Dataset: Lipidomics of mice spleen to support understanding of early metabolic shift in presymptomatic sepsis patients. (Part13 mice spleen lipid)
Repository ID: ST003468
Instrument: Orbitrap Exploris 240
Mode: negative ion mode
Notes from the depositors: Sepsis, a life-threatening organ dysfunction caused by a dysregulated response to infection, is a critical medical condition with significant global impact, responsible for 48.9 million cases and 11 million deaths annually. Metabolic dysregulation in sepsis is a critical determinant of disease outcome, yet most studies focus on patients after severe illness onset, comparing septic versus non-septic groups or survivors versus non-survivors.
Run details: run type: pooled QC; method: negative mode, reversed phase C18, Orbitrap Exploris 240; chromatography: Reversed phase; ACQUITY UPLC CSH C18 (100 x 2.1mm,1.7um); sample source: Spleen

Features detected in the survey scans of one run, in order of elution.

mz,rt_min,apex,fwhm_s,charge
820.585,13.30,6.0e5,5,-
817.644,13.30,6.0e5,5,1
1369.182,13.30,3.5e5,3,-
1267.226,13.30,3.1e5,4,-
1205.273,13.30,2.7e5,5,-
972.190,13.31,1.3e6,4,-
1006.168,13.31,1.2e6,4,1
881.140,13.31,7.8e5,4,-
1294.166,13.31,6.9e5,9,1
371.066,13.31,5.6e5,10,1
965.323,13.31,3.9e5,3,-
1037.190,13.31,3.2e5,3,-
949.163,13.32,1.3e6,9,1
1041.199,13.32,8.4e5,10,1
857.674,13.32,7.4e5,5,1
1034.183,13.32,5.0e5,3,-
852.656,13.33,2.5e6,4,1
842.628,13.33,7.9e5,3,-
770.570,13.33,7.7e5,8,1
920.643,13.33,4.7e5,3,-
804.591,13.33,3.9e5,5,-
869.646,13.33,3.5e5,3,-
1193.094,13.33,3.4e5,10,-
805.594,13.33,3.3e5,3,-
1215.154,13.34,8.2e5,14,-
1133.233,13.34,5.4e5,7,1
1069.095,13.34,3.1e5,5,1
688.588,13.35,4.1e5,4,-
1233.196,13.36,1.0e6,16,1
1252.102,13.36,6.4e5,7,-
1027.048,13.37,6.1e5,4,-
817.157,13.37,6.1e5,4,-
818.158,13.37,5.5e5,4,1
1239.164,13.38,7.7e5,12,-
1242.076,13.38,5.6e5,11,1
1250.106,13.38,5.3e5,7,1
1101.190,13.38,4.7e5,9,-
609.557,13.38,4.4e5,5,-
1123.205,13.38,3.3e5,9,-
1164.216,13.39,2.2e6,5,-
1166.215,13.39,7.4e5,5,1
1182.197,13.39,5.8e5,17,-
249.978,13.39,5.7e5,20,-
1310.168,13.39,3.1e5,7,-
1089.148,13.41,2.1e6,5,1
1170.083,13.41,8.1e5,5,1
1152.022,13.41,7.2e5,5,1
1026.021,13.41,7.0e5,5,1
1026.304,13.41,6.0e5,5,1
1026.049,13.41,5.3e5,4,-
1174.086,13.41,4.3e5,4,-
1115.057,13.41,4.2e5,5,1
1253.102,13.41,4.1e5,12,1
1045.174,13.41,3.9e5,5,1
1240.074,13.41,3.6e5,5,-
1109.121,13.41,2.9e5,3,-
1014.271,13.41,2.8e5,7,-
953.124,13.42,1.5e6,5,1
1160.054,13.42,1.3e6,5,1
792.612,13.42,1.2e6,4,1
1093.149,13.42,1.1e6,5,1
1225.182,13.42,6.2e5,4,-
729.177,13.42,3.4e5,13,1
1162.053,13.43,1.4e6,6,1
802.575,13.43,1.3e6,4,1
846.562,13.43,1.0e6,4,1
1150.025,13.43,5.3e5,5,1
843.660,13.43,4.2e5,8,-
981.117,13.43,4.0e5,9,1
908.533,13.43,3.4e5,3,1
828.590,13.43,2.8e5,3,-
1161.149,13.43,2.7e5,12,-
743.139,13.44,1.5e6,4,1
1019.220,13.44,1.2e6,3,-
1021.220,13.44,7.0e5,3,-
235.926,13.44,5.0e5,21,-
834.190,13.44,5.0e5,3,-
835.188,13.44,4.2e5,3,-
914.550,13.44,3.5e5,5,-
727.107,13.45,4.1e5,8,-
1249.200,13.45,3.3e5,3,-
1178.776,13.46,5.2e5,3,-
1252.193,13.46,3.5e5,6,-
910.653,13.47,3.7e5,3,1
818.628,13.48,3.8e5,8,-
1092.057,13.49,2.5e6,6,1
1151.188,13.49,2.1e6,12,1
1090.059,13.49,1.7e6,5,1
1215.134,13.49,8.3e5,3,1
1103.170,13.49,5.3e5,4,-
692.339,13.49,3.8e5,3,-
1115.148,13.49,3.5e5,4,-
1033.184,13.50,2.3e6,4,1
881.141,13.50,1.5e6,4,1
1097.205,13.50,1.0e6,5,-
1037.193,13.50,9.4e5,5,1
1204.100,13.50,9.2e5,4,1
967.324,13.50,7.9e5,3,-
1024.177,13.50,7.3e5,7,-
967.064,13.50,6.9e5,3,-
